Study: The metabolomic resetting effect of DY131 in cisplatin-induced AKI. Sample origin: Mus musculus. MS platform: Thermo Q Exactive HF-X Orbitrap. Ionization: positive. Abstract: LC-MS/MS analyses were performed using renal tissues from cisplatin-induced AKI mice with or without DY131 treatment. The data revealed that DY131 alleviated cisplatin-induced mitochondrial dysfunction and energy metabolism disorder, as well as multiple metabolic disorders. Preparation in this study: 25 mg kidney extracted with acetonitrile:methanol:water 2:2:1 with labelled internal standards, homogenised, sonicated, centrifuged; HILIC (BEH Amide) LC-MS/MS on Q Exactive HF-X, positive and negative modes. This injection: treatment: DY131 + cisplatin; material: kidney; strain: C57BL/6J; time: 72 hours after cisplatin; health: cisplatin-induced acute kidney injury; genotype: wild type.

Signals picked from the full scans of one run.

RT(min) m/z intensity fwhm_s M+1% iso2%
7.87 263.1 4.0e4 6 - -
7.87 480.2 2.4e4 6 - -
7.87 294.2 1.4e4 6 - -
7.89 225.2 7.1e4 8 - -
7.89 505.2 3.7e4 3 - -
7.89 391.1 1.2e4 7 - -
7.90 304.1 6.8e4 3 - -
7.90 469.1 4.0e4 5 - -
7.90 431.1 2.2e4 8 - -
7.90 538.1 1.8e4 3 - -
7.90 280.2 1.6e4 12 - -
7.90 135.1 1.5e4 8 - -
7.90 301.0 1.1e4 7 - -
7.92 176.0 1.4e5 6 - -
7.92 486.1 8.0e4 5 - -
7.92 663.1 4.9e4 5 - -
7.92 815.1 4.0e4 4 - -
7.92 201.0 3.1e4 9 - -
7.92 416.9 3.0e4 6 - -
7.92 295.1 2.5e4 5 - -
7.92 438.8 2.4e4 5 - -
7.92 430.9 1.9e4 7 - -
7.94 281.0 6.2e4 8 - -
7.94 303.0 4.0e4 10 - -
7.94 373.9 2.9e4 8 - -
7.94 82.1 2.1e4 37 - -
7.95 631.1 2.6e5 4 18 -
7.95 274.1 1.7e5 7 - -
7.95 219.0 5.6e4 116 - -
7.95 431.2 4.8e4 5 - -
7.95 372.1 4.7e4 9 - -
7.95 317.0 2.6e4 22 - -
7.97 288.3 1.8e5 9 - -
7.97 296.0 2.1e4 3 - -
7.97 483.0 2.1e4 8 - -
7.97 279.0 1.8e4 6 - -
7.97 415.0 1.8e4 9 - -
7.97 433.1 1.3e4 7 - -
7.97 311.2 1.1e4 9 - -
7.98 305.1 3.8e5 5 10 -
7.98 242.0 1.9e5 5 - -
8.00 276.2 4.9e4 4 - -
8.00 450.0 3.7e4 4 - -
8.01 253.1 2.7e5 5 - -
8.01 261.1 1.8e4 4 - -
8.03 380.1 1.7e5 4 - -
8.03 679.1 3.3e4 4 - -
8.03 210.2 1.7e4 12 - -
8.05 155.0 2.9e5 5 - -
8.05 387.1 1.1e5 8 - -
8.05 362.1 1.0e5 15 - -
8.05 225.2 9.1e4 59 - -
8.05 183.1 3.2e4 8 - -
8.05 219.1 3.1e4 6 - -
8.05 546.0 2.1e4 7 - -
8.05 408.2 1.7e4 5 - -
8.05 161.1 1.6e4 8 - -
8.06 327.1 3.7e5 4 - -
8.06 346.1 3.5e5 6 12 -
8.06 364.1 3.3e5 6 - -
8.06 164.0 1.9e5 8 - -
8.06 424.1 1.4e5 5 - -
8.06 367.0 7.7e4 7 30 -
8.06 153.1 7.1e4 7 - -
8.06 260.1 5.8e4 5 - -
8.06 487.1 5.4e4 4 - -
8.06 239.1 5.0e4 18 - -
8.06 377.1 4.5e4 5 - -
8.06 299.1 4.5e4 4 - -
8.06 212.2 4.2e4 25 - -
8.06 200.1 3.6e4 10 - -
8.06 332.1 3.5e4 7 - -
8.06 565.1 3.3e4 4 - -
8.06 589.0 3.2e4 4 - -
8.06 505.1 3.1e4 4 - -
8.06 115.1 3.1e4 14 - -
8.06 141.6 2.9e4 6 - -
8.06 329.1 2.8e4 7 - -
8.06 423.0 2.6e4 7 - -
8.06 150.1 1.6e4 18 - -
8.08 244.0 4.2e4 9 - -
8.08 419.3 3.2e4 18 - -
8.08 536.2 1.5e4 25 - -
8.09 530.8 1.5e5 4 - -
8.09 531.3 6.5e4 4 - -
8.09 444.0 3.8e4 4 - -
8.09 240.0 3.6e4 4 - -
8.09 470.2 2.9e4 5 - -
8.09 207.1 1.9e4 19 - -
8.11 334.1 9.4e4 4 - -
8.11 220.0 7.0e4 9 - -
8.11 727.0 6.4e4 4 - -
8.11 320.1 5.7e4 7 - -
8.11 561.2 4.6e4 5 - -
8.11 727.4 4.3e4 5 - -
8.11 187.1 4.0e4 17 - -
8.11 82.1 2.3e4 14 - -
8.12 290.1 4.1e5 5 - -
8.12 335.1 4.0e5 6 14 -
8.12 288.3 1.9e5 7 - -
